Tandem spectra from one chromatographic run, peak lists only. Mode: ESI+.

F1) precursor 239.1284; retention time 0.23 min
239.1283 9
209.1151 8
138.0550 7
124.0496 28
123.0416 45
122.0338 51
110.0315 18
101.0177 5
84.9145 9
80.9990 100

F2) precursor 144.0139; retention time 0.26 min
144.0140 30
126.0004 26
114.9867 4
113.9938 8
112.9901 100
111.9821 35
98.9845 3
70.9466 2

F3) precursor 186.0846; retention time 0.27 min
186.0846 100
184.0825 2
138.0570 2
137.9628 2
110.0553 2
108.0402 1
100.0329 5
94.0225 4
83.0039 3
82.0196 19

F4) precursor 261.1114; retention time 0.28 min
261.1113 100
259.1523 10
259.0952 4
244.1507 6
229.1113 3
186.0862 4
166.9898 4
116.9491 3
84.9154 7
74.8840 4

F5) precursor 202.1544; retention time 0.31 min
202.1548 45
200.1030 19
157.0745 8
123.0792 6
102.0501 100
96.0386 7
85.0199 21
84.0361 16
81.0238 7
76.8817 9

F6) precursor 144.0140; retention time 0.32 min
144.0135 30
126.0005 27
114.9863 4
113.9936 7
112.9901 100
111.9821 35
98.9856 2
97.9641 2
85.9736 2
70.9463 2

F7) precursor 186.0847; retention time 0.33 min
186.0846 100
168.0715 2
150.0579 2
138.0567 2
110.0561 3
100.0332 5
98.9339 3
94.0223 2
83.0039 4
82.0193 22

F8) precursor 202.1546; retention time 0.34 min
202.1538 51
200.1026 25
136.9948 9
134.9586 6
102.0497 100
96.0395 7
85.0201 13
84.9146 6
84.0356 22
81.0243 10

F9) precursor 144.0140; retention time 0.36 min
144.0140 28
127.0035 3
126.0002 23
114.9874 4
113.9939 7
112.9900 100
111.9824 32
98.9843 3
80.0042 3
70.9471 2

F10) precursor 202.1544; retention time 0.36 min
202.1551 45
200.1003 33
134.9608 9
126.0533 7
123.0784 6
102.0499 100
96.0386 10
85.0214 14
84.0346 14
81.0240 6

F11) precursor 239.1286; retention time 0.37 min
174.9577 15
139.0625 12
138.0570 13
137.0446 12
124.0488 33
123.0417 76
122.0343 81
110.0327 21
91.0117 10
80.9983 100

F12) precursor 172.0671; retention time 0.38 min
172.0671 100
138.9829 6
130.0282 6
124.0372 16
98.9422 35
94.0112 8
93.0014 9
90.8594 9
76.8823 8
68.0010 9

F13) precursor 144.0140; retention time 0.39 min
144.0140 28
127.0027 3
126.0004 25
113.9943 7
112.9901 100
111.9820 30
98.9841 3
80.0031 2
70.9464 2

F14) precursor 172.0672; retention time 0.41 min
172.0671 100
155.0305 6
124.0379 6
106.0246 4
98.9421 16
94.0090 8
93.0023 5
90.8605 5
80.0026 4
68.0014 7

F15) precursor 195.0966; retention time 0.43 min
166.0595 6
150.0576 8
138.0309 14
132.0446 7
123.0044 8
122.0587 100
118.0266 5
106.0236 6
105.0300 5
105.0039 8

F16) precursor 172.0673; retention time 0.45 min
172.0670 100
130.0280 4
124.0387 4
98.9415 11
94.0095 8
93.0016 9
90.8593 6
86.0151 7
68.9849 5
68.0004 5

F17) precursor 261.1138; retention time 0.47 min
261.1103 100
233.0638 10
232.0534 35
231.0507 11
200.0819 9
199.0715 24
191.0248 15
169.0674 22
122.0338 13
114.9813 12

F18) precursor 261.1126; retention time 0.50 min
261.1103 100
245.0663 11
233.0614 11
232.0571 53
231.0488 15
199.0717 24
149.0498 15
147.0424 14
114.9837 15
83.9996 13

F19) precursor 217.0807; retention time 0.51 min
217.0804 31
198.0873 48
169.0766 12
168.0711 100
150.0592 53
142.0845 13
140.0734 10
138.0575 11
133.8909 9
122.0568 11

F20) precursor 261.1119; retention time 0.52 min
261.1123 100
245.0643 18
232.0556 85
231.0495 19
215.0318 11
200.0770 11
199.0707 36
149.0516 10
147.0443 13
114.9839 14

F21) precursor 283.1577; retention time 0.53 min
187.0882 10
186.0847 100
150.0596 5
137.0498 4
136.0396 5
123.0416 25
120.0425 25
95.0406 4
91.0088 6
82.0205 4

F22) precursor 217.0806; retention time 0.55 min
217.0814 27
198.0847 17
168.0720 100
158.0277 8
150.9378 10
150.0573 21
138.0575 8
122.0596 12
105.0303 8
94.0225 12

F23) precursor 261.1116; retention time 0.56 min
261.1108 100
233.0618 22
232.0569 80
231.0521 24
222.0472 26
199.0711 52
190.0162 17
149.0494 25
147.0454 25
114.9828 20

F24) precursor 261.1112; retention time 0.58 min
261.1112 100
245.0647 21
232.0563 84
231.0469 31
222.0469 14
199.0718 46
191.0244 15
149.0498 26
147.0477 25
114.9820 17

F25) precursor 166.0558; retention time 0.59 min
120.0436 100
109.0252 6
105.0041 11
104.0167 9
103.0131 63
95.0059 8
93.0248 6
91.0098 10
84.9149 11
76.9918 9

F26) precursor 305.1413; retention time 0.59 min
305.1411 100
303.1300 6
257.0682 5
201.1009 5
189.0082 6
184.0675 4
174.9397 13
172.9385 14
157.0524 6
86.0528 4

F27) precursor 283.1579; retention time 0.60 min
281.0883 11
186.0850 100
165.0479 8
144.0120 6
123.0415 44
122.0338 11
120.0426 15
119.0464 6
109.0233 6
89.0166 7

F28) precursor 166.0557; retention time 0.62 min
121.0464 12
121.0285 13
120.0433 100
118.9794 7
118.0253 7
105.0030 10
103.0127 70
95.0058 17
93.0253 8
84.9152 8

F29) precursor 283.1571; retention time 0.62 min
281.0916 8
203.0985 6
187.0892 7
186.0853 100
165.0458 9
157.0697 6
124.0453 10
123.0423 52
122.0335 10
99.0041 5

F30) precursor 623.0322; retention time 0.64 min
623.0322 100
558.0146 32
541.0059 13
540.0032 98
477.9836 39
475.9872 25
455.9811 20
415.9630 12
413.9686 13
393.9609 18

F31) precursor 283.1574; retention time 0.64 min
281.2024 9
281.0919 13
187.0917 8
186.0850 46
165.0460 8
141.0742 6
124.0433 8
123.0416 100
122.0339 14
89.0149 8

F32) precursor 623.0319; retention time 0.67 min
623.0323 100
558.0141 32
540.0029 86
477.9830 33
475.9873 22
455.9804 19
415.9627 12
413.9668 11
393.9606 21
331.9395 10

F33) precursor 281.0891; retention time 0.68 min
281.0896 24
279.0707 7
186.0832 17
165.0465 10
148.9892 7
147.0584 7
124.0453 12
123.0416 100
122.0331 12
120.0425 10

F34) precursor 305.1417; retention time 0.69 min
305.1415 100
258.0847 5
243.0562 6
207.0260 7
191.0302 5
162.0641 5
161.0584 5
109.0615 6
91.0116 6
84.0360 6

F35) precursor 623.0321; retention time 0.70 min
623.0317 100
558.0142 30
541.0044 10
540.0031 93
477.9840 31
475.9867 18
455.9803 17
415.9634 12
413.9685 13
393.9595 18

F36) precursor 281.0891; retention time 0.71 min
281.0890 27
186.0858 6
165.0446 13
148.9920 5
147.0490 6
141.0208 5
136.0406 8
123.0412 100
122.0325 17
120.0437 8

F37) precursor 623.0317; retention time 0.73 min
623.0320 100
558.0150 29
541.0067 9
540.0024 87
477.9825 32
475.9872 20
455.9815 17
415.9637 11
413.9658 11
393.9610 17

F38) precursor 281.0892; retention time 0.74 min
281.0889 28
186.0842 7
181.0179 6
165.0457 10
147.0568 8
124.0445 7
123.0414 100
122.0331 14
120.0427 20
96.9863 7

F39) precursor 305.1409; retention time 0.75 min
305.1404 100
245.0678 6
244.1081 5
201.0705 5
167.0520 6
119.0464 5
113.0190 8
98.9425 11
95.0087 6
93.0271 9

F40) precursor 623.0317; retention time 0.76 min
623.0322 100
558.0140 26
541.0052 10
540.0028 82
477.9837 31
475.9875 20
455.9829 16
415.9635 12
413.9685 13
393.9605 18

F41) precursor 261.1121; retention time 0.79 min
261.1111 100
259.1291 6
241.0061 5
207.0306 5
202.0736 5
197.1004 6
135.0464 6
123.0438 6
83.9996 13
83.0024 5

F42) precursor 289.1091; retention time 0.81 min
289.1119 19
287.1545 9
273.1439 20
243.1543 7
202.0984 7
158.0626 8
157.0517 100
148.9562 8
144.0133 14
132.9228 6

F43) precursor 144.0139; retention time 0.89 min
144.0142 26
126.0004 27
114.9865 3
113.9940 8
112.9900 100
111.9820 34
98.9843 3
84.9648 2
80.0046 2
70.9462 3

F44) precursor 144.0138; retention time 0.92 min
144.0139 25
127.0042 2
126.0007 23
114.9862 5
113.9941 5
112.9902 100
111.9821 37
98.9844 4
80.0028 3

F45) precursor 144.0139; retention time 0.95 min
144.0143 24
126.0005 22
114.9864 3
113.9933 6
112.9902 100
111.9821 32
98.9855 2

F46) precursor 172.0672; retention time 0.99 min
172.0667 100
155.0299 32
154.0524 9
138.9836 26
124.0405 8
120.9690 16
104.0068 9
98.9409 17
97.0220 9
90.8621 8

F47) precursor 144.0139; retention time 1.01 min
144.0142 27
126.0007 21
114.9866 4
113.9946 7
112.9901 100
111.9821 35
97.9642 2
80.0041 3
70.9469 3

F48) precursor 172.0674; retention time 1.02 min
172.0672 100
155.8650 9
155.0291 24
146.0258 10
138.9844 15
128.0121 13
124.0406 12
121.9827 9
98.9436 21
95.0070 8

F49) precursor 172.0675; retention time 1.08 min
172.0666 100
166.9841 7
155.0282 18
146.0253 9
138.9826 11
128.0136 11
122.9866 8
98.9410 25
90.8607 10
86.0166 7

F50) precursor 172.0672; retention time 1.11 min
172.0676 100
155.0290 23
149.9085 10
138.9830 20
129.0158 8
128.0120 8
114.0523 27
98.9424 18
90.8599 12
68.0001 9

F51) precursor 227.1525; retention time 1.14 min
209.1386 10
182.1281 9
182.0879 11
153.0280 8
149.0629 7
128.0302 8
116.0313 7
114.0515 41
100.0707 100
91.0113 11

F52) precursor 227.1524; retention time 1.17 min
209.1422 8
174.9587 8
168.0686 6
153.0304 6
131.0454 6
121.0253 6
114.0520 35
101.0735 14
100.0709 100
82.0191 5

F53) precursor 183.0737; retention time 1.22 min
174.9537 60
131.9380 100
124.0134 71
118.9033 38
116.9341 37
113.9241 57
97.9263 77
94.0235 36
83.0031 57
82.0196 87

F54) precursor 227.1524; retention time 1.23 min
145.0153 9
121.0643 8
114.0519 100
110.0572 11
109.0243 9
101.0767 11
100.0705 97
98.9343 8
95.0078 9
83.0416 10

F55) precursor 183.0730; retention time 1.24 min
138.9831 24
136.9181 21
131.9377 26
124.0146 23
123.0417 17
113.9256 44
100.0318 24
97.9256 57
82.0193 100
79.0072 26

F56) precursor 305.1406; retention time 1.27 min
305.1409 100
303.1260 8
215.1155 15
200.1404 6
169.1062 7
144.0675 5
144.0135 10
133.0655 4
120.9892 4
84.0348 10

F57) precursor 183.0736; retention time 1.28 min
181.0451 32
176.9531 29
131.9370 53
123.0423 45
113.9245 84
100.0363 28
97.9258 68
82.0191 100
79.0099 33
72.8889 26

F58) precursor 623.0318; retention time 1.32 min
623.0321 100
558.0140 31
540.0032 87
477.9842 34
475.9873 21
455.9805 17
415.9647 12
413.9677 12
393.9610 20
331.9391 11

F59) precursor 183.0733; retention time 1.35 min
181.0496 30
176.9535 31
136.9187 29
131.9383 100
123.0454 25
113.9241 54
109.0228 26
100.0368 42
97.9251 42
82.0191 94

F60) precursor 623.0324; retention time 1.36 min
623.0322 100
558.0148 29
541.0057 10
540.0034 82
477.9837 28
475.9881 17
455.9807 14
415.9637 10
413.9673 12
393.9606 17

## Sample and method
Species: Pseudo-nitzschia multistriata
Instrument: impact HD
Study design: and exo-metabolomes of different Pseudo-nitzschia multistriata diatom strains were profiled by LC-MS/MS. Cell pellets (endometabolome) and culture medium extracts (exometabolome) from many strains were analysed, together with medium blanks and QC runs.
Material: culture supernatant (exometabolome)
Extract: methanol; C18 solid phase extraction
Project: Pseudo-nitzschia multistriata
Tags: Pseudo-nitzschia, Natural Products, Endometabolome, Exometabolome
